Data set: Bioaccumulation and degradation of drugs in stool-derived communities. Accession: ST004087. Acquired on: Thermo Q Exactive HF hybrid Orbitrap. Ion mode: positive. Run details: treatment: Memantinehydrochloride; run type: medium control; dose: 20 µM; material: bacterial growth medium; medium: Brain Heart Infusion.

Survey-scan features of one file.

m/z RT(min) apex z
98.9847 2.81 6.2e5 -
241.6578 2.81 5.8e5 -
476.2353 2.81 4.3e5 -
149.0234 2.81 4.0e5 -
362.1556 2.81 3.0e6 -
588.2991 2.81 2.5e6 1
431.2134 2.81 2.1e6 -
428.2867 2.81 1.6e6 1
274.1396 2.81 1.6e6 -
227.1026 2.81 1.4e6 -
192.0866 2.81 1.3e6 -
226.1549 2.81 8.8e5 -
299.1004 2.81 8.7e5 -
504.2299 2.81 7.4e5 -
239.1503 2.81 7.4e5 -
98.0240 2.81 7.3e5 -
65.0495 2.81 6.3e5 -
377.2218 2.81 5.8e5 -
72.0511 2.81 5.8e5 -
261.1942 2.81 5.1e5 -
202.1227 2.81 4.1e5 -
116.0344 2.82 4.8e6 -
385.1289 2.82 2.9e6 -
151.0793 2.82 2.7e6 -
319.1401 2.82 2.5e6 -
302.1351 2.82 1.7e6 -
453.2459 2.82 1.5e6 -
248.1241 2.82 1.4e6 -
199.0826 2.82 1.4e6 -
436.2403 2.82 1.4e6 -
398.2043 2.82 1.3e6 -
415.2272 2.82 1.0e6 -
134.0579 2.82 9.9e5 -
531.2773 2.82 9.5e5 -
390.1982 2.82 9.3e5 -
74.0242 2.82 8.8e5 -
65.0485 2.82 8.7e5 -
647.3612 2.82 8.4e5 -
370.2087 2.82 8.3e5 -
377.2033 2.82 7.7e5 -
346.1610 2.82 7.7e5 -
391.1822 2.82 7.0e5 -
150.0761 2.82 7.0e5 -
155.0428 2.82 6.9e5 -
243.1703 2.82 6.5e5 -
264.1081 2.82 6.3e5 -
72.0499 2.82 6.2e5 -
146.0813 2.82 5.9e5 -
70.0292 2.82 5.2e5 -
457.2405 2.82 5.1e5 -
367.1715 2.82 4.6e5 -
483.2566 2.82 4.5e5 -
631.3231 2.82 4.3e6 1
359.2402 2.82 3.8e6 1
389.2506 2.82 3.1e6 1
201.0870 2.82 2.3e6 -
678.3208 2.82 2.2e6 1
620.2775 2.82 1.8e6 1
275.1251 2.82 1.7e6 -
149.0576 2.82 1.2e6 -
393.2242 2.82 1.1e6 -
189.0870 2.82 1.1e6 -
359.1563 2.82 8.4e5 -
131.0340 2.82 8.0e5 -
599.8565 2.82 7.4e5 -
422.2393 2.82 5.0e5 -
352.1978 2.82 3.9e5 -
188.1757 2.83 4.0e6 -
282.1183 2.83 2.7e6 -
343.1727 2.83 1.6e6 -
373.2558 2.83 1.2e6 -
419.1773 2.83 9.9e5 -
460.3130 2.83 7.5e5 -
388.2189 2.83 7.2e5 -
371.2404 2.83 6.8e5 -
85.0288 2.83 6.6e5 -
509.2716 2.83 6.1e5 -
454.2368 2.83 5.5e5 -
442.3026 2.83 5.4e5 -
113.0711 2.83 5.1e5 -
458.2974 2.83 4.7e5 -
545.2572 2.83 4.6e5 -
203.1392 2.84 3.7e6 -
301.1506 2.84 2.8e6 -
238.1550 2.84 2.5e6 -
283.6504 2.84 2.3e6 2
566.2933 2.84 2.0e6 -
364.1536 2.84 1.8e6 -
198.0526 2.84 1.5e6 -
379.2089 2.84 1.4e6 -
408.2342 2.84 1.3e6 -
402.2712 2.84 1.1e6 -
354.2132 2.84 1.1e6 -
359.1924 2.84 1.1e6 -
218.1864 2.84 1.0e6 -
332.2376 2.84 8.4e5 -
186.1238 2.84 6.2e5 -
232.1195 2.84 4.9e5 -
338.1379 2.84 4.0e5 -
204.0980 2.84 3.0e6 -
458.2244 2.84 2.3e6 1
131.1292 2.84 1.8e6 -
212.1394 2.84 1.6e6 -
415.1937 2.84 1.2e6 -
447.2275 2.84 1.1e6 2
365.2184 2.84 8.4e5 -
533.7683 2.84 7.9e5 -
488.3072 2.84 5.8e5 -
228.1706 2.84 5.6e5 -
99.3035 2.84 5.5e5 -
558.2879 2.84 4.2e5 -
514.2982 2.84 3.5e5 -
326.1824 2.85 4.3e6 -
170.0924 2.85 3.7e6 -
274.2124 2.85 3.4e6 -
454.3025 2.85 3.1e6 1
713.4195 2.85 2.7e6 1
723.3647 2.85 2.2e6 3
227.6548 2.85 1.7e6 -
213.1710 2.85 1.5e6 -
511.2503 2.85 1.4e6 -
211.1077 2.85 1.3e6 -
343.2342 2.85 1.2e6 -
164.1289 2.85 8.4e5 -
374.2033 2.85 6.3e5 -
137.6100 2.85 5.6e5 -
272.1241 2.85 5.2e5 -
264.1686 2.85 4.8e5 -
474.2916 2.85 4.8e5 -
582.2882 2.85 4.5e5 -
159.0765 2.86 4.5e6 -
290.1347 2.86 4.2e6 1
644.3072 2.86 3.7e6 1
341.2184 2.86 3.3e6 1
387.1873 2.86 1.9e6 -
315.1661 2.86 1.9e6 -
403.2301 2.86 1.6e6 -
502.2987 2.86 1.6e6 -
278.1349 2.86 1.4e6 -
351.2029 2.86 1.3e6 -
450.2568 2.86 1.3e6 -
679.6849 2.86 1.2e6 3
319.1500 2.86 1.2e6 -
428.2141 2.86 1.0e6 -
372.1879 2.86 7.3e5 -
131.3327 2.86 7.2e5 -
434.2242 2.86 7.2e5 -
157.1336 2.86 7.0e5 -
757.3749 2.86 6.8e5 -
251.6528 2.86 5.5e5 -
131.3358 2.86 4.8e5 -
173.0211 2.86 4.5e5 -
506.2453 2.86 3.8e5 -
706.3440 2.86 3.6e5 -
252.1078 2.86 3.7e6 1
463.2037 2.86 2.6e6 1
442.7478 2.86 2.4e6 2
348.0706 2.86 1.9e6 -
443.2182 2.86 1.8e6 2
234.0973 2.86 1.8e6 1
519.2930 2.86 1.3e6 -
288.2279 2.86 1.0e6 -
507.2692 2.86 8.4e5 -
358.1719 2.86 8.2e5 -
287.1173 2.86 7.7e5 -
214.6345 2.86 6.6e5 -
268.1657 2.86 5.0e5 -
529.3339 2.86 4.5e5 -
103.1233 2.86 4.3e5 -
452.2500 2.86 4.0e5 -
356.7213 2.86 4.0e5 -
416.2140 2.87 2.7e6 1
428.2618 2.87 2.6e6 -
600.2988 2.87 2.4e6 1
418.2660 2.87 1.8e6 1
365.1055 2.87 1.3e6 -
398.2036 2.87 1.2e6 -
724.3156 2.87 1.2e6 1
198.0874 2.87 1.1e6 -
409.2199 2.87 1.1e6 -
559.2722 2.87 1.0e6 1
381.2136 2.87 9.3e5 -
403.1823 2.87 8.8e5 -
300.1667 2.87 8.3e5 -
267.1012 2.87 8.3e5 -
174.1601 2.87 7.4e5 -
485.2349 2.87 6.7e5 -
369.7293 2.87 6.3e5 -
596.3764 2.87 5.9e5 -
318.1296 2.87 5.8e5 -
373.1833 2.87 5.5e5 -
488.2835 2.87 5.4e5 -
515.3184 2.87 5.3e5 -
87.1002 2.87 4.3e5 -
500.2828 2.87 3.4e5 -
278.1534 2.88 4.7e6 1
206.1520 2.88 4.6e6 2
405.1981 2.88 3.7e6 1
414.2712 2.88 3.3e6 1
443.7426 2.88 2.7e6 2
